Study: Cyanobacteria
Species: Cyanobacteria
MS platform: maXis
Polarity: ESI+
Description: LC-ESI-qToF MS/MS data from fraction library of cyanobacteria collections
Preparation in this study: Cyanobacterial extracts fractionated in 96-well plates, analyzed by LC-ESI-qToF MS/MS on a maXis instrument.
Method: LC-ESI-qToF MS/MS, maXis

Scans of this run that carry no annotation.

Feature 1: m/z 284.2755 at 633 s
97.096 60
114.087 63
123.117 63
135.054 78
135.176 91
138.133 53
162.931 65
163.142 85
169.983 85
184.885 72
191.932 100
192.843 56
195.152 59
200.983 68
214.097 69
261.892 63
266.258 68
266.295 94
267.256 51
268.302 51
269.299 59
282.166 54

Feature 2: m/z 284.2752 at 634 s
95.086 56
97.104 70
109.101 72
111.118 73
121.063 59
125.134 64
158.977 100
167.141 56
168.027 62
174.859 84
183.999 61
218.987 58
222.990 58
239.021 73
243.133 58
259.983 73
261.168 81
266.276 92
278.790 55
282.196 62
282.290 55
282.353 59

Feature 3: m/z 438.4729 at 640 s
148.145 45
184.150 44
198.014 41
226.214 38
226.951 38
242.282 39
252.876 100
253.871 39
271.318 49
275.910 50
301.177 70
325.921 39
340.175 43
340.358 38
343.379 42
371.164 53
372.166 48
390.852 44
403.339 52
435.362 96
436.340 55
436.385 81

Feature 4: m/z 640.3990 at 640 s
171.124 50
240.904 51
285.808 44
301.189 38
305.170 42
311.291 100
349.245 53
360.899 44
372.829 42
427.910 53
432.920 42
438.505 37
442.862 50
473.268 38
500.873 44
546.609 41
572.355 38
577.259 38
637.539 37
637.963 37
638.170 43
638.402 41

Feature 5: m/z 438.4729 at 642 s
133.054 60
180.113 53
198.143 55
214.255 58
219.267 53
225.120 51
237.918 54
243.285 48
252.879 91
296.147 54
301.006 51
313.130 48
315.947 55
324.988 60
371.161 100
372.167 87
373.148 89
375.432 53
389.162 56
389.209 49
393.769 67
406.214 57

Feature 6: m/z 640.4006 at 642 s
146.120 60
151.105 60
158.969 59
187.961 81
215.047 57
227.949 64
242.923 57
251.050 63
284.940 64
312.177 88
364.671 57
371.158 100
437.872 56
482.543 56
507.152 56
529.306 79
552.328 63
572.341 73
596.981 64
623.471 67
638.429 73
638.472 60

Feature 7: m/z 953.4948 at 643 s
226.950 94
227.948 41
326.903 40
362.924 91
416.373 38
511.270 38
512.270 40
525.249 62
540.269 41
568.262 41
569.241 68
583.247 53
597.280 83
612.293 100
625.268 94
626.263 40
627.279 42
639.278 40
643.269 53
685.278 50
814.850 47
936.546 43

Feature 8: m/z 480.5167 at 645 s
109.106 50
158.970 48
206.045 50
212.241 50
226.953 45
228.267 59
242.282 46
256.261 52
257.302 46
271.329 55
285.140 46
320.880 55
360.331 55
394.438 46
400.214 48
413.261 57
441.290 100
443.748 48
455.394 66
476.510 48
477.396 49
478.231 48

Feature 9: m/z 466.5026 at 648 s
158.967 75
176.976 69
209.090 77
226.957 80
242.283 100
243.103 96
249.965 75
252.868 73
294.935 98
297.252 78
333.027 80
354.937 80
357.145 88
385.173 77
395.355 98
429.333 82
432.286 73
444.020 100
463.278 98
464.376 69
464.408 73
464.530 78

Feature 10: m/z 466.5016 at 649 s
158.966 59
159.969 49
182.075 60
184.883 48
186.887 40
226.952 84
243.286 37
244.093 48
265.956 35
352.806 40
353.797 35
387.409 44
400.809 38
423.455 54
463.782 100
464.340 45
464.524 34

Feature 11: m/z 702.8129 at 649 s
89.863 13
158.964 30
226.949 80
289.179 9
294.932 10
362.027 10
362.920 36
363.926 9
427.219 10
430.910 100
465.217 10
486.257 12
491.281 10
494.571 19
498.898 8
566.889 18
567.894 8
571.366 9
618.749 13
634.878 15
699.457 10
701.039 9

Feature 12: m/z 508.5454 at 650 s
184.888 36
216.918 20
226.949 100
240.284 24
256.294 25
257.294 22
284.334 26
305.939 20
306.893 36
371.164 38
373.152 20
384.290 19
385.254 20
395.042 23
439.154 48
441.297 24
469.160 22
486.371 20
505.323 35
505.369 22
505.460 20
506.558 51

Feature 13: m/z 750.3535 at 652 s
108.089 12
158.967 9
195.116 9
226.951 25
320.860 9
331.185 9
347.285 9
362.968 10
494.567 24
570.259 9
582.907 10
625.979 9
677.344 9
693.365 14
709.381 100
710.384 41
710.444 10
711.381 55
712.379 15
746.851 11
747.548 12
747.844 9

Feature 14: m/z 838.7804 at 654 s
101.931 9
158.964 10
217.057 9
226.950 100
227.952 8
276.145 8
362.929 21
378.179 8
378.908 8
379.923 8
430.915 37
469.937 8
500.900 8
564.868 8
565.464 8
566.889 28
567.899 11
604.141 8
634.880 13
702.855 19
770.849 9
795.320 8

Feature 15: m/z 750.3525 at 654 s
95.046 7
147.046 7
181.044 9
226.950 13
355.199 7
362.926 10
388.845 10
432.923 8
494.570 12
542.913 7
565.270 8
616.397 7
679.464 8
709.378 100
710.383 40
711.382 41
712.383 24
713.392 8
744.439 9
746.845 23
747.848 22
748.443 8

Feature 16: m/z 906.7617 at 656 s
158.964 25
226.951 100
242.924 14
294.932 12
310.898 12
351.152 10
362.926 16
430.915 35
468.815 10
494.565 10
495.563 19
498.898 22
566.888 18
634.876 46
635.879 13
702.860 62
703.852 13
770.844 61
771.866 21
825.406 10
835.703 10
838.833 18

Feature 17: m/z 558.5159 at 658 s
110.108 38
127.034 40
200.952 40
205.928 41
216.920 69
218.917 100
258.260 47
284.904 49
318.869 39
335.213 43
419.286 44
421.901 39
444.892 49
488.332 38
499.365 41
518.063 39
518.979 42
519.092 45
524.405 44
525.842 53
555.420 45
555.837 57

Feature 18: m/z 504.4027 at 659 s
116.073 37
184.889 65
252.870 34
270.310 36
284.286 71
320.857 37
326.317 33
362.310 38
366.243 41
373.203 38
374.305 48
378.899 45
388.854 56
437.186 39
439.159 52
442.298 37
447.402 34
489.533 38
496.541 35
501.332 55
501.369 80
502.501 100

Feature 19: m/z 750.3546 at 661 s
430.914 5
709.381 100
710.384 49
711.382 46
712.383 22
713.385 5
746.852 4

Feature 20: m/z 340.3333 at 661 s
102.094 59
130.137 59
130.155 78
133.102 57
138.129 100
157.079 51
184.888 46
256.262 60
270.281 59
298.121 79
321.319 65
338.338 59

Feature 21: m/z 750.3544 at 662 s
226.954 4
693.350 4
709.381 100
710.384 47
711.383 60
712.382 22
713.387 5

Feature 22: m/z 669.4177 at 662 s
158.964 60
171.073 27
179.143 27
184.110 27
203.190 28
226.954 100
242.930 27
274.907 28
284.259 26
305.168 53
329.233 29
333.955 27
362.927 70
364.380 35
458.959 28
485.347 31
497.900 27
498.903 41
532.885 28
583.773 26
666.194 31
667.473 44

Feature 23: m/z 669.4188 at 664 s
158.961 23
226.951 99
258.935 16
311.292 25
330.240 18
362.924 100
395.845 16
430.909 38
431.914 17
488.771 16
498.836 16
498.895 25
530.844 25
537.141 17
665.509 17
666.420 17
666.527 18
666.796 17
666.985 37
667.398 31
667.491 40
667.543 20

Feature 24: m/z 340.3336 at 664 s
102.094 68
111.112 58
135.003 73
151.017 67
163.147 60
173.093 100
203.079 78
217.101 80
226.061 58
263.944 58
272.270 68
273.058 78
338.356 93

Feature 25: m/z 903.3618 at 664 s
158.965 22
209.081 16
226.951 100
248.152 15
314.170 15
336.931 25
362.924 62
366.902 15
414.264 17
430.917 23
460.818 20
462.255 16
487.905 15
498.903 29
537.576 15
566.891 30
567.889 16
634.872 38
668.876 15
702.864 29
770.663 18
770.848 26

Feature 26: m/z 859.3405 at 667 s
133.079 27
216.920 41
226.950 100
228.134 25
242.927 26
243.952 27
252.877 33
330.133 24
378.927 24
388.791 25
395.016 24
404.937 27
461.354 28
478.475 26
484.300 24
494.567 49
584.865 36
651.872 43
725.955 28
796.793 28
855.540 28
856.668 28

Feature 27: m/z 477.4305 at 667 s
226.957 100
239.154 68
242.304 68
251.051 72
269.062 63
271.047 70
280.332 75
284.811 78
314.101 65
363.176 63
390.386 65
419.240 83
419.290 63
432.047 78
456.277 92
462.517 70
474.364 80
474.795 77
475.325 97
475.376 65
475.506 73
475.807 88

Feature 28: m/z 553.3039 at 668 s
441.216 10
442.216 8
497.278 100
498.283 26
499.281 10
508.546 13
509.549 4
510.551 4
550.628 11
551.356 5
551.629 5

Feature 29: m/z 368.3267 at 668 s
158.962 9
182.996 7
207.106 7
207.808 6
210.141 7
235.139 11
280.304 7
282.315 100
283.315 43
283.344 7
298.140 6
298.307 7
308.329 11
309.325 9
310.313 7
312.322 7
324.809 7
326.342 62
327.348 27
328.344 6
351.186 9
366.385 13

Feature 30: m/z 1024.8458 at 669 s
107.084 6
158.963 12
226.949 31
270.974 6
362.921 11
430.907 8
494.445 5
494.564 100
495.565 49
496.572 6
505.189 6
521.329 5
521.370 7
522.588 14
598.241 5
600.872 6
787.861 6
834.795 6
845.952 5
883.869 6
929.277 7
954.783 6

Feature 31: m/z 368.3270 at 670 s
123.106 12
179.002 12
184.894 14
217.157 11
243.087 12
252.105 11
252.877 17
282.285 15
282.317 100
283.317 32
284.323 14
301.180 12
308.330 36
312.327 13
325.325 11
326.341 92
327.231 13
327.375 21
329.221 13
333.670 12
349.345 22
366.373 10

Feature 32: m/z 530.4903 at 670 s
119.027 20
149.109 15
158.965 21
159.967 22
226.951 100
227.941 17
252.905 15
254.287 18
268.259 17
321.300 15
342.157 15
362.919 17
379.321 16
389.269 16
392.333 19
451.282 15
491.379 15
497.317 19
497.805 22
528.364 16
528.497 16
528.546 43

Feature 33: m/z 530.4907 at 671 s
145.098 26
158.971 24
162.941 20
164.921 21
179.106 27
188.142 18
191.928 23
223.151 21
226.952 100
228.962 22
270.320 24
308.333 22
340.360 19
392.954 19
396.683 22
397.028 18
454.370 18
467.323 22
488.390 22
491.412 19
516.544 20
528.559 45

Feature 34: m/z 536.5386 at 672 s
226.947 35
227.196 35
243.292 31
265.968 43
284.294 100
311.928 31
318.794 37
329.246 29
354.372 31
364.930 32
439.508 32
440.508 39
527.422 31
532.870 35
533.219 32
533.359 29
533.411 35
533.527 47
533.555 38
533.838 37
534.416 53
534.564 58

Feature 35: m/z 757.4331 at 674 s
148.009 6
213.050 6
213.163 6
226.952 7
267.174 6
284.802 5
301.226 6
313.176 6
320.226 6
462.844 5
558.574 5
619.560 5
655.372 7
656.343 5
697.357 6
699.579 5
712.381 100
713.384 57
713.767 5
714.389 19
715.394 7
755.056 5

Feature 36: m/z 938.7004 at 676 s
122.057 10
158.963 11
226.953 100
275.174 11
286.920 10
362.925 13
363.162 12
403.377 10
419.221 10
420.889 10
430.914 11
478.205 10
494.568 18
495.558 11
568.907 11
585.236 10
615.265 10
634.889 13
770.867 14
802.792 12
935.569 16
935.622 12

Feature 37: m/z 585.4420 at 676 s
109.106 43
158.961 66
190.145 36
209.122 35
226.950 99
243.939 45
255.285 38
307.187 37
335.221 50
361.257 39
362.942 42
380.954 37
537.581 73
545.491 36
581.890 43
582.394 100
582.447 39
582.898 55
583.317 37
583.388 66
583.897 50
585.439 52

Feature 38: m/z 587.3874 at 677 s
156.949 15
226.952 29
230.936 14
275.199 39
280.182 17
288.152 15
320.001 13
335.220 100
336.221 66
336.933 14
362.940 14
385.174 14
453.167 14
457.827 18
527.403 72
528.407 27
545.496 14
555.333 17
568.599 14
584.383 22
585.484 64
585.565 26

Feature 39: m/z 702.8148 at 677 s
148.008 10
148.122 10
158.964 35
226.953 100
289.101 11
345.162 28
346.166 12
361.144 11
362.927 33
420.678 10
430.916 88
431.921 18
432.918 15
446.242 10
498.899 25
499.906 12
526.346 11
566.886 30
608.887 10
670.475 10
698.987 18
699.486 11

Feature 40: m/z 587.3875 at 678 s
109.101 17
132.992 13
185.966 14
195.163 14
200.946 14
226.969 14
229.045 13
242.046 15
270.249 13
275.198 23
298.280 13
307.188 20
335.217 100
336.222 45
482.443 14
520.439 36
527.401 35
553.385 14
554.371 15
584.357 15
584.599 13
585.482 35

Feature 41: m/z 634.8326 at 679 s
90.981 9
158.964 53
226.950 100
230.125 10
294.117 9
294.935 19
295.145 9
298.288 11
362.926 72
363.931 11
369.341 9
430.911 55
431.914 9
447.927 9
486.213 11
498.900 39
511.583 10
536.578 15
567.903 10
632.277 10
632.448 11
632.500 9

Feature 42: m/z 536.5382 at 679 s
249.888 37
251.199 43
252.876 38
256.261 39
282.316 41
284.298 100
314.251 40
319.786 39
336.924 38
365.839 41
465.362 39
489.818 43
493.556 40
494.531 65
495.352 40
503.879 46
509.550 42
533.326 38
533.368 38
533.453 86
534.553 50
534.777 43

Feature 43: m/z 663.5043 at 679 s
148.111 32
158.964 67
175.146 38
226.952 99
275.893 31
320.861 34
322.854 30
362.927 100
430.911 93
456.830 46
470.653 30
495.565 30
500.722 32
508.540 29
547.429 33
605.393 30
608.663 30
631.432 31
649.709 29
661.447 52
661.484 38
661.492 87

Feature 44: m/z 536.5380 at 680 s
104.080 57
129.989 49
178.095 45
198.990 47
200.960 57
226.950 47
254.282 76
264.938 61
399.193 45
424.340 47
466.332 47
469.328 50
496.571 45
517.582 47
520.587 94
533.323 95
533.452 78
533.539 43
533.832 51
534.326 47
534.456 100
534.565 80

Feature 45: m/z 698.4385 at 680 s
133.983 7
158.963 8
226.950 100
243.939 7
244.177 10
311.312 8
317.118 7
362.923 14
363.338 11
421.230 9
425.041 8
430.906 22
496.926 9
498.899 19
566.889 21
568.766 10
571.374 8
597.467 8
634.865 12
656.626 8
696.008 9
696.490 8

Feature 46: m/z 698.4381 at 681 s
135.049 11
156.988 11
158.962 11
226.951 100
228.957 10
294.931 18
328.257 13
343.884 13
362.924 35
414.201 11
421.307 11
430.350 11
430.910 53
456.916 16
498.899 15
559.397 12
566.887 27
611.946 11
634.867 13
695.502 11
696.001 11
696.524 23

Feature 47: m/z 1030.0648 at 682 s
158.961 9
226.953 19
228.963 8
243.953 17
336.945 8
362.926 12
375.898 9
388.063 8
430.905 13
494.561 100
495.567 20
520.433 35
520.568 9
521.437 26
522.594 77
523.597 34
524.611 16
566.885 9
897.800 8
1025.731 10
1026.716 10
1027.681 15

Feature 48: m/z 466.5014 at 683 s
95.082 44
129.990 37
142.935 38
232.145 43
244.266 34
252.837 33
259.907 32
265.960 27
329.020 33
352.352 31
361.231 31
362.931 31
399.196 35
400.843 39
462.363 35
463.279 22
463.508 34
464.291 31
464.368 21
464.523 100

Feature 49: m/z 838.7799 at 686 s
158.966 21
226.952 100
228.959 7
239.917 8
263.130 7
295.938 7
362.927 32
430.912 23
495.560 7
498.902 7
534.316 7
566.887 41
567.888 8
634.876 21
702.857 29
702.965 7
703.870 9
708.323 8
723.374 7
767.774 8
770.852 9
808.238 7

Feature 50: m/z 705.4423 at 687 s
158.965 40
200.952 14
226.951 74
233.035 11
265.959 13
286.050 11
294.938 17
347.148 19
362.923 11
391.242 19
430.914 57
431.919 11
498.902 40
551.332 10
566.899 12
575.352 100
576.357 21
577.356 15
603.393 15
604.367 12
670.461 10
687.487 18

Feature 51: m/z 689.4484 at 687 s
123.116 38
158.967 100
173.153 38
215.155 41
216.928 71
235.120 43
267.005 40
326.263 39
342.311 39
343.132 39
347.196 48
447.325 66
461.285 39
537.293 41
556.758 39
589.531 51
621.378 44
621.464 76
627.472 52
685.429 62
687.451 51
687.512 42

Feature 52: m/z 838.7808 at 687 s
77.013 8
158.963 20
226.950 100
227.951 20
228.959 12
249.181 8
253.060 8
258.960 10
298.869 8
362.930 24
430.916 31
430.991 8
498.902 14
566.882 59
568.168 9
613.440 8
634.870 30
638.346 8
702.860 34
703.858 10
770.846 12
798.312 9

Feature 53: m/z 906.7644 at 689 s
56.892 8
158.961 12
226.951 100
227.958 12
265.965 7
301.162 7
304.178 7
336.318 6
362.923 27
382.273 7
422.891 7
430.912 18
498.890 9
526.221 7
546.099 8
551.231 7
566.883 17
567.316 8
631.208 6
634.874 19
770.847 16
838.814 12

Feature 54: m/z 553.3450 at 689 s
282.270 9
301.210 10
313.178 14
314.185 11
323.087 10
342.223 10
393.363 9
430.902 13
464.543 10
485.402 15
497.277 12
498.903 9
508.542 100
509.547 67
517.438 9
524.834 11
546.457 11
550.457 21
550.628 26
551.467 9
551.625 16
551.834 10

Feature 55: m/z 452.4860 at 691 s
135.125 29
181.806 33
182.897 31
187.032 100
226.254 30
226.952 56
261.024 62
266.970 36
273.253 34
319.186 38
334.740 30
360.255 35
362.933 32
383.138 32
386.181 65
388.685 30
394.462 38
413.281 32
449.301 35
449.362 40
450.383 47
450.852 32

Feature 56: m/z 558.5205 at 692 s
109.104 56
158.966 100
184.888 67
184.975 54
216.920 61
226.952 86
244.075 62
275.108 53
293.289 79
362.081 72
362.934 54
404.973 56
449.412 60
450.941 56
491.452 62
500.541 53
512.008 53
555.224 57
555.412 62
555.877 54
556.439 78
556.838 71

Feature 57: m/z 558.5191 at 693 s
158.982 69
162.943 46
216.924 100
218.925 51
264.068 67
270.987 50
294.947 46
337.151 51
352.897 82
353.087 46
366.925 46
373.226 50
463.347 46
491.449 70
494.410 50
499.463 47
501.386 48
524.875 54
529.318 52
555.331 57
555.833 48
555.875 53

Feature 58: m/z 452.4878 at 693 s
187.037 49
200.233 49
226.958 43
252.877 59
261.021 51
261.835 69
269.306 42
316.786 58
332.693 43
337.143 64
385.174 100
437.498 42
447.090 52
449.384 43

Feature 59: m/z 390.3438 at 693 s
122.130 58
178.988 100
202.000 48
241.839 42
252.877 43
257.033 46
271.066 59
289.132 47
324.214 43
340.205 60
371.222 58
387.238 42
387.375 55
388.300 46
388.353 49
388.406 48

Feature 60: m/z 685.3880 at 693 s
133.084 27
146.120 29
220.111 30
226.952 48
227.957 29
228.134 26
239.092 30
243.174 39
356.314 32
377.000 27
429.084 28
461.293 100
462.288 27
465.796 27
502.871 27
575.412 27
621.474 31
626.517 30
671.482 43
675.480 28
683.435 34
683.609 29

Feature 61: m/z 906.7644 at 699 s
158.967 8
226.952 100
227.956 14
243.168 7
293.029 9
294.941 9
317.218 7
343.169 7
362.928 25
371.160 7
385.239 8
430.911 16
431.919 8
498.894 8
520.357 7
566.886 8
619.200 7
623.332 7
634.873 13
702.857 18
770.850 15
838.836 11

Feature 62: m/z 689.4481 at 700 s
158.967 13
181.046 9
185.115 7
185.134 6
215.164 6
226.949 17
319.241 6
362.927 10
391.239 7
420.393 7
420.883 7
421.888 8
430.910 7
459.268 7
461.284 27
462.290 10
488.767 7
586.187 6
671.475 7
685.433 15
686.438 35
687.477 100

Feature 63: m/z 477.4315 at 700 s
113.896 31
158.155 26
228.231 62
238.261 27
239.242 25
256.260 100
257.265 30
284.292 32
298.315 28
333.044 27
368.229 25
387.335 25
397.006 28
417.326 25
438.988 26
453.088 27
472.878 30
474.339 30
474.469 31
474.788 27
475.321 42
475.364 36
